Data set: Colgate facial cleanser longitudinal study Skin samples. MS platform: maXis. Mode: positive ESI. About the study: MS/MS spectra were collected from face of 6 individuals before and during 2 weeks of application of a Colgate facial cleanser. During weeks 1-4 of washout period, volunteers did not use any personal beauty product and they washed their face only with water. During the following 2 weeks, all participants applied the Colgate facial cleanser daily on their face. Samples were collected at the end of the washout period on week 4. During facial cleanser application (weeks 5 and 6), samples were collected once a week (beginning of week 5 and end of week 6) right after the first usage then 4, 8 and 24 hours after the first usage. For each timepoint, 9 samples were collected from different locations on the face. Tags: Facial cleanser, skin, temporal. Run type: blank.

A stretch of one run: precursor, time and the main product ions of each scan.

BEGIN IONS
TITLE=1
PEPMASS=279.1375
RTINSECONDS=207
279.135 999
211.076 446
225.088 348
237.094 260
232.166 137
277.097 137
261.186 107
261.232 103
235.075 100
187.074 95
129.097 91
135.113 88
238.109 88
115.052 84
250.044 82
226.091 78
117.067 75
107.080 74
END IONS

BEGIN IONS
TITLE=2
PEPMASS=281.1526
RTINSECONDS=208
281.150 999
133.065 324
187.111 219
107.050 193
263.148 154
134.070 133
279.203 129
161.094 85
166.058 85
99.046 79
279.150 78
231.071 73
137.097 67
123.042 65
171.062 63
265.130 59
181.043 56
209.067 56
END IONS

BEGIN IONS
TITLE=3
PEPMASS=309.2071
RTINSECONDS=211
309.212 999
307.185 688
307.150 655
291.192 572
161.091 493
292.200 460
293.216 460
167.106 435
229.122 398
163.113 377
192.146 365
291.153 365
204.064 352
197.123 344
111.083 340
165.125 307
159.127 303
196.135 303
END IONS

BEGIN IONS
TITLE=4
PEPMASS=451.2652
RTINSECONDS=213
451.264 999
449.219 192
237.108 82
165.089 77
99.044 71
377.215 63
433.259 63
294.090 62
335.180 58
173.127 57
359.220 56
448.217 54
241.131 50
289.184 50
249.147 47
255.055 44
249.118 43
147.040 42
END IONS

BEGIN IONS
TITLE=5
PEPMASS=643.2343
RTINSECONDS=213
167.068 999
385.125 811
165.133 744
181.050 676
386.130 654
313.086 646
267.094 616
219.137 601
168.081 593
417.162 593
179.066 571
267.119 563
121.028 533
217.123 533
191.071 526
193.097 526
455.286 518
344.132 511
END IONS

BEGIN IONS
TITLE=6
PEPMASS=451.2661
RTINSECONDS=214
451.264 999
449.252 258
449.219 201
249.143 91
435.271 74
431.236 48
303.085 48
248.140 43
267.158 43
273.106 42
149.057 41
161.096 41
213.055 40
124.088 39
257.177 39
303.111 38
402.200 38
434.379 38
END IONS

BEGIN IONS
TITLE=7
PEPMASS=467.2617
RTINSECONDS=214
467.264 999
465.250 422
449.247 145
307.151 96
433.247 91
309.134 89
303.125 82
251.124 81
465.200 81
335.173 79
179.074 77
311.037 77
211.085 72
175.109 69
197.118 69
451.272 69
289.152 66
360.791 65
END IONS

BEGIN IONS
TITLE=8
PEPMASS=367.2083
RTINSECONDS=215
367.204 999
365.191 600
365.142 368
365.228 275
267.156 148
335.181 136
183.099 130
350.191 129
227.138 124
349.228 114
169.076 109
251.161 100
227.087 99
189.098 90
251.124 90
350.215 89
249.104 86
133.100 84
END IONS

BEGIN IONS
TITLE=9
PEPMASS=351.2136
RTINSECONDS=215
351.213 999
349.194 529
333.165 121
263.118 73
333.211 73
101.064 72
249.110 70
178.977 63
113.061 54
271.177 54
173.130 52
180.092 52
241.123 50
311.101 49
87.098 49
177.057 49
189.160 49
278.160 47
END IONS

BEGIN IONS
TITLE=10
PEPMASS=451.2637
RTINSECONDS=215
451.264 999
449.253 276
449.214 89
433.263 65
199.093 59
259.077 59
137.058 56
307.151 53
177.054 48
99.044 46
336.235 45
157.065 42
369.027 42
313.182 42
406.235 42
161.066 41
333.167 40
235.096 40
END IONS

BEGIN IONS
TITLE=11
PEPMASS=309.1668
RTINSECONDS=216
309.163 999
139.071 296
291.192 264
307.152 254
109.064 250
99.047 238
175.109 224
307.182 215
273.117 197
293.178 194
188.113 192
96.086 187
135.118 187
249.185 187
275.209 187
253.152 185
273.190 183
293.205 180
END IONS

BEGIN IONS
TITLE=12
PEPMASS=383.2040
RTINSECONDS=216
383.199 999
381.215 546
381.186 278
164.078 260
265.138 218
321.178 215
179.073 210
331.178 201
191.147 167
329.135 165
193.124 163
251.129 163
148.125 161
165.053 159
351.126 153
157.098 147
312.127 147
208.133 141
END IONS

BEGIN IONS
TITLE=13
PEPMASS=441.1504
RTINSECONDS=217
441.156 999
309.209 232
439.223 225
109.065 211
439.200 200
233.118 173
233.156 158
439.259 157
93.071 153
339.122 146
423.236 144
175.075 140
151.112 139
217.095 137
184.045 133
226.022 133
253.137 133
396.086 131
END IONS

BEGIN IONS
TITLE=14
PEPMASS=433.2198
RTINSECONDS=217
181.049 999
267.160 748
107.046 519
209.073 502
213.116 502
235.093 474
178.127 462
261.116 457
266.091 457
362.176 457
417.159 445
417.213 394
197.082 371
169.081 360
166.080 354
191.036 354
243.142 348
335.173 348
END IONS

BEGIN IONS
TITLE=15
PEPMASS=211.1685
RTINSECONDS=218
149.060 999
95.085 401
105.033 276
107.087 253
135.085 240
130.073 214
151.146 200
133.102 194
109.099 187
96.088 184
136.118 174
192.155 164
168.073 131
153.089 122
193.147 122
193.116 46
119.090 43
END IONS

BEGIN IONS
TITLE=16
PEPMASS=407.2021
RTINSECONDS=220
407.202 999
251.130 293
405.188 139
293.141 71
389.198 62
252.132 53
391.246 50
265.137 49
197.045 37
241.115 36
123.044 30
221.103 30
233.165 30
209.121 29
333.162 28
172.110 27
207.099 27
255.072 27
END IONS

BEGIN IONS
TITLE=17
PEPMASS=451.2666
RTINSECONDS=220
451.264 999
449.247 294
449.215 134
435.272 65
251.120 58
165.090 52
117.089 48
209.154 46
166.138 43
101.058 41
233.152 41
335.221 40
278.145 39
293.096 39
283.102 39
109.064 38
227.124 37
293.130 36
END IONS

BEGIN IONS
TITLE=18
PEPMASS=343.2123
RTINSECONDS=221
325.198 999
163.079 753
181.054 533
165.124 503
125.100 500
307.179 455
341.253 455
343.217 432
143.109 421
205.119 373
341.140 298
263.165 287
309.165 280
326.187 265
96.087 250
257.058 246
189.130 242
218.034 242
END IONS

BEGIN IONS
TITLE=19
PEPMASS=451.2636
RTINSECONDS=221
451.268 999
449.254 265
251.123 141
249.116 127
435.229 65
351.212 56
333.169 47
419.242 46
391.210 43
397.229 41
185.099 40
179.107 39
189.085 38
183.107 38
335.154 38
161.062 36
393.215 34
153.056 32
END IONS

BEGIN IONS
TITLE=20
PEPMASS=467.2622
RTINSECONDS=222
467.265 999
465.250 407
351.179 211
279.169 170
195.101 134
265.140 125
251.126 118
407.235 112
309.168 108
334.180 105
383.140 102
289.184 101
253.155 100
464.271 99
177.126 95
175.076 92
181.085 90
208.108 87
END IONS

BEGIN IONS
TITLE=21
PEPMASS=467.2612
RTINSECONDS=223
467.259 999
465.255 623
267.156 159
125.094 157
251.124 142
225.118 129
167.070 127
285.178 122
337.203 90
421.265 85
409.220 78
163.107 74
295.062 71
315.086 71
368.226 68
393.233 68
101.065 66
167.101 65
END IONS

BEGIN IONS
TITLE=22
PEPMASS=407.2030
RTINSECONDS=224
407.203 999
405.236 147
405.191 127
391.217 126
251.121 117
109.101 114
309.169 109
263.105 108
98.039 101
293.126 97
345.159 97
203.102 92
235.133 90
331.178 87
373.196 84
184.070 81
311.097 81
161.127 74
END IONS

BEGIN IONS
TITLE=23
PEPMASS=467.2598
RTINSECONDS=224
467.259 999
465.283 438
465.252 343
251.121 183
465.329 149
421.235 147
323.181 145
252.130 133
223.090 129
169.100 125
209.118 117
264.168 113
191.074 111
309.131 111
140.116 108
203.132 101
267.163 101
251.166 100
END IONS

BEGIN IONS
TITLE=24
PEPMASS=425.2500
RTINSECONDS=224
425.245 999
423.236 740
123.042 635
423.194 419
141.091 411
213.128 388
241.158 376
408.290 360
184.070 353
111.041 341
195.104 329
167.104 325
407.235 321
147.080 313
157.067 298
193.118 286
232.088 286
407.220 282
END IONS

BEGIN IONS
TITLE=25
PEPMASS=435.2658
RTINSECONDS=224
435.267 999
433.224 195
433.259 152
335.186 117
387.147 102
149.128 98
255.180 93
259.084 87
167.072 83
303.054 82
329.096 81
207.056 80
352.212 78
283.146 77
184.070 76
255.092 75
196.070 73
237.142 73
END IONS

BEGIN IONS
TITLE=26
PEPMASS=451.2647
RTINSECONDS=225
451.265 999
449.251 316
433.259 73
281.137 53
245.136 51
189.113 48
191.119 47
267.167 44
173.096 41
228.086 40
107.087 40
335.152 40
405.153 40
158.071 39
121.100 38
418.165 38
195.133 37
234.121 36
END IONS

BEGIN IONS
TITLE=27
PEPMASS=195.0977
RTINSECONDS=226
195.096 999
95.085 210
177.127 180
109.062 168
99.040 78
END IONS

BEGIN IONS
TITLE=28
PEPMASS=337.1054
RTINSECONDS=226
337.109 999
335.179 710
163.153 153
335.216 142
319.198 132
99.044 128
107.087 128
157.105 123
303.172 108
215.063 104
277.188 100
197.138 98
237.108 95
335.142 94
301.177 90
133.106 87
209.114 86
218.156 86
END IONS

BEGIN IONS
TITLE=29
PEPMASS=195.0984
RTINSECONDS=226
195.096 999
121.017 185
160.120 135
END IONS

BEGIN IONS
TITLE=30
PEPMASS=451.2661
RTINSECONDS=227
451.263 999
449.246 382
251.118 93
413.205 85
249.148 71
137.100 69
435.281 67
279.153 64
375.221 64
289.138 62
293.141 62
291.143 60
449.164 60
370.219 57
405.159 56
267.188 56
295.211 56
258.063 55
END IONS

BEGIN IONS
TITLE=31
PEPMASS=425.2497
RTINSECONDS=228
423.236 999
425.248 567
221.121 322
349.199 236
423.196 223
275.132 194
389.240 192
133.106 170
410.310 170
243.157 165
209.117 161
283.090 154
270.125 152
409.255 152
177.051 150
267.122 150
290.129 150
204.142 148
END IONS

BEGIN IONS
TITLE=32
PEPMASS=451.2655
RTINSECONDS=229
451.265 999
449.251 289
251.124 63
153.089 62
123.039 56
157.092 56
199.107 54
225.140 51
351.206 50
95.052 47
302.164 47
239.125 44
230.146 44
213.120 42
158.105 42
189.105 42
393.242 42
165.096 41
END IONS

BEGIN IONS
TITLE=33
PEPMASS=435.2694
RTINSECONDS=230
435.269 999
433.213 278
167.070 178
309.130 178
433.265 172
419.244 131
419.280 128
211.095 119
262.224 113
235.132 109
417.227 109
219.107 105
169.057 103
354.118 103
399.220 103
209.051 99
191.111 94
226.068 94
END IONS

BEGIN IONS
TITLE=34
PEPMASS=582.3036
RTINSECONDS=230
184.071 999
579.348 452
167.064 444
582.297 289
357.131 261
235.095 253
365.187 206
297.109 201
235.127 199
322.164 191
580.363 188
181.049 181
217.081 181
425.203 181
260.079 178
210.088 175
319.195 170
463.268 170
END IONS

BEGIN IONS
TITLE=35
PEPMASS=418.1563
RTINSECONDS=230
191.070 999
181.049 500
167.069 408
193.088 240
125.092 214
205.084 202
192.073 188
383.200 188
161.061 183
263.091 171
365.191 163
275.207 140
171.062 135
249.062 132
247.103 127
401.223 122
127.115 117
381.264 117
END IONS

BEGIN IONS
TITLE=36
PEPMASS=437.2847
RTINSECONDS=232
437.287 999
435.233 199
435.266 123
419.273 93
99.043 45
123.044 40
167.070 39
213.126 33
209.119 31
377.229 30
267.161 28
123.118 27
192.077 27
228.167 27
199.148 25
153.098 25
181.087 24
203.136 24
END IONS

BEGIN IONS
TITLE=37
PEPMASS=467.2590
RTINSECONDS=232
465.246 999
467.256 850
251.124 349
465.203 270
430.255 173
137.016 163
243.137 163
235.128 158
124.039 156
151.067 153
423.140 151
410.233 144
266.153 139
449.286 137
309.160 130
193.134 125
265.136 123
344.224 123
END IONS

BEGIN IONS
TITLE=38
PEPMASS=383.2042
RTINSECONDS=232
383.204 999
381.182 869
99.044 523
123.039 434
355.112 336
319.194 314
209.133 311
239.128 289
265.141 285
254.094 279
272.163 273
283.148 257
347.228 257
301.109 235
265.077 231
168.110 219
224.137 219
159.108 212
END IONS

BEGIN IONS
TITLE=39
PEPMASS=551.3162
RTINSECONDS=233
551.310 999
549.306 755
548.289 331
343.100 258
533.296 240
374.201 231
181.047 186
211.165 179
295.152 176
265.138 160
361.137 143
391.215 142
321.033 137
549.207 134
208.107 132
136.057 130
235.096 130
377.147 130
END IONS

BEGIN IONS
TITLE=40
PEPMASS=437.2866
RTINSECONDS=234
437.286 999
435.269 162
435.232 92
251.153 61
435.195 58
163.064 43
419.263 42
261.121 36
253.153 35
305.181 34
417.240 34
181.051 33
159.075 28
169.109 28
307.106 28
336.221 28
138.098 26
337.201 26
END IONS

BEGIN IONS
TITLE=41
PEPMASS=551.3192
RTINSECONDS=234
551.312 999
181.053 431
549.301 326
533.301 226
210.090 166
207.098 144
322.086 128
379.237 122
167.069 115
335.222 115
349.197 115
321.209 110
184.065 107
220.092 106
143.071 104
171.107 100
377.272 99
251.154 98
END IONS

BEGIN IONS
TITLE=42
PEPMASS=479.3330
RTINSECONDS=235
251.160 999
252.164 297
477.275 107
477.247 106
249.149 81
251.125 67
358.148 66
418.153 57
477.337 55
459.266 54
321.174 51
291.162 50
253.124 48
203.080 43
213.165 41
126.099 39
225.122 39
183.102 39
END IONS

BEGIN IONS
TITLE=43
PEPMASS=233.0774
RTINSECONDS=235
233.080 999
233.119 153
233.153 37
END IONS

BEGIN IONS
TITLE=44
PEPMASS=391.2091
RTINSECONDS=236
391.206 999
373.215 292
389.198 198
355.212 146
374.225 83
231.115 80
213.114 69
189.132 69
336.225 61
227.127 55
205.126 55
375.252 54
333.211 51
359.144 51
137.056 49
245.134 49
251.155 49
281.164 49
END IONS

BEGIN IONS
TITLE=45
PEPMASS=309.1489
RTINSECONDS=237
309.150 999
137.063 116
307.185 109
162.064 97
235.079 95
292.205 64
291.194 63
177.162 62
277.121 61
163.077 59
107.083 58
165.090 58
272.134 58
157.105 57
203.146 56
229.085 55
290.187 52
171.115 52
END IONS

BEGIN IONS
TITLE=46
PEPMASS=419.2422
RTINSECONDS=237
419.243 999
191.073 249
182.050 163
263.089 142
167.066 135
417.153 132
223.091 118
90.056 108
335.176 106
181.053 105
197.082 94
120.091 92
145.067 91
241.068 91
161.096 87
205.084 87
246.065 86
417.219 84
END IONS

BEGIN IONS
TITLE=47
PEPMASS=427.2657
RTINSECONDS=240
427.266 999
325.139 106
192.077 105
95.047 96
123.084 96
93.069 94
109.065 94
324.129 94
395.147 88
125.099 86
377.227 81
425.238 81
410.225 79
351.216 61
425.271 61
410.280 58
303.195 56
201.164 54
END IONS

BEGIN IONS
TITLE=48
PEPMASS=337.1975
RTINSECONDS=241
337.198 999
335.181 58
335.231 46
318.168 41
319.185 38
106.033 34
289.221 32
189.129 31
237.149 31
161.126 27
185.136 27
169.063 27
180.086 25
219.093 24
258.198 24
335.116 24
239.198 23
220.971 22
END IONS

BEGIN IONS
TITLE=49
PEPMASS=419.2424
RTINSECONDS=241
417.155 999
191.067 652
205.082 601
181.044 463
167.070 438
268.166 301
375.244 301
293.207 297
401.225 268
225.126 257
143.073 246
331.183 246
197.131 239
220.102 239
171.105 235
327.110 232
383.207 232
98.979 228
END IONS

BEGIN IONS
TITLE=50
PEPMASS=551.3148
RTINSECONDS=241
549.300 999
551.314 956
265.139 280
161.061 256
349.167 216
167.072 197
391.219 180
181.076 175
383.103 168
261.111 164
293.156 161
316.156 152
208.064 148
549.261 147
323.183 143
301.111 136
317.172 136
243.944 134
END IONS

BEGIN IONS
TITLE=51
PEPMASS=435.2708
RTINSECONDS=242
435.273 999
433.250 146
209.079 88
261.105 79
307.140 65
417.279 63
301.173 44
227.118 42
252.133 42
233.150 40
193.121 39
101.058 39
223.137 38
374.241 38
354.371 36
145.100 35
401.218 35
249.151 35
END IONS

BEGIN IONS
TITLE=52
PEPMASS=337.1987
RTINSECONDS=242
337.200 999
335.182 109
335.226 90
141.095 70
95.089 66
113.064 60
209.114 57
310.062 56
321.160 54
311.052 53
213.132 51
147.116 47
293.211 47
167.068 45
160.117 43
159.114 40
199.134 39
229.082 38
END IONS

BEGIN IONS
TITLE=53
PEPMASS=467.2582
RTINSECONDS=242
467.261 999
251.128 796
465.240 428
293.127 326
277.140 143
307.189 143
101.064 119
409.215 116
451.287 116
294.131 113
264.167 111
267.170 110
261.108 107
207.139 106
123.076 104
151.102 98
355.193 98
253.142 96
END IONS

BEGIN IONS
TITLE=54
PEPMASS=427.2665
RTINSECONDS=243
409.218 999
95.081 695
425.222 614
93.072 601
171.107 540
391.263 540
144.107 533
188.121 533
182.055 513
332.148 513
132.055 486
209.154 466
367.055 466
177.127 452
197.115 445
209.121 445
84.051 432
279.113 432
END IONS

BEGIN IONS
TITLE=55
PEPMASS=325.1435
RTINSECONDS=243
325.147 999
271.173 380
309.207 319
178.064 275
323.184 268
216.185 255
133.064 252
265.088 240
176.081 227
323.135 219
209.142 217
207.144 196
95.085 194
239.087 194
137.062 178
283.267 178
309.164 176
155.109 171
END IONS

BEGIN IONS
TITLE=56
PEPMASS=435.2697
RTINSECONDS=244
435.270 999
433.257 139
377.240 51
181.053 47
417.263 43
318.176 36
335.183 35
261.111 33
231.118 31
165.083 30
173.101 30
163.116 30
401.211 30
213.116 29
185.102 27
189.121 27
227.128 26
241.118 26
END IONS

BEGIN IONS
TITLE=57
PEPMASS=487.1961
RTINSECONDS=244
261.106 999
325.141 859
262.113 455
177.060 334
307.181 327
155.112 256
451.276 244
133.064 227
99.046 220
326.143 218
485.251 206
215.063 203
277.079 196
391.210 179
312.095 174
279.099 169
467.292 169
124.044 167
END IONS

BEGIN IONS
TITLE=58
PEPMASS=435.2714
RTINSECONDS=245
435.271 999
433.245 202
417.267 45
335.182 42
277.144 40
183.136 35
279.169 32
385.136 30
231.127 30
150.062 29
109.066 28
210.123 28
243.102 27
252.172 27
209.075 27
331.110 27
181.122 26
163.148 26
END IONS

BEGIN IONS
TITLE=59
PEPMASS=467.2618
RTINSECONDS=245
467.261 999
465.249 685
251.124 351
449.225 253
417.268 180
233.108 156
447.264 138
223.137 135
309.166 135
149.130 133
271.097 128
139.106 125
199.141 121
261.045 116
280.156 116
167.065 115
169.120 115
450.161 113
END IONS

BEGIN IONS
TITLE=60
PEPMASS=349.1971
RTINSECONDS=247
349.195 999
333.202 95
113.096 85
125.094 74
179.103 72
99.047 71
312.212 67
125.066 66
258.154 63
271.169 61
177.092 59
292.159 59
315.193 59
269.179 57
191.143 56
237.145 56
289.141 53
347.182 53
END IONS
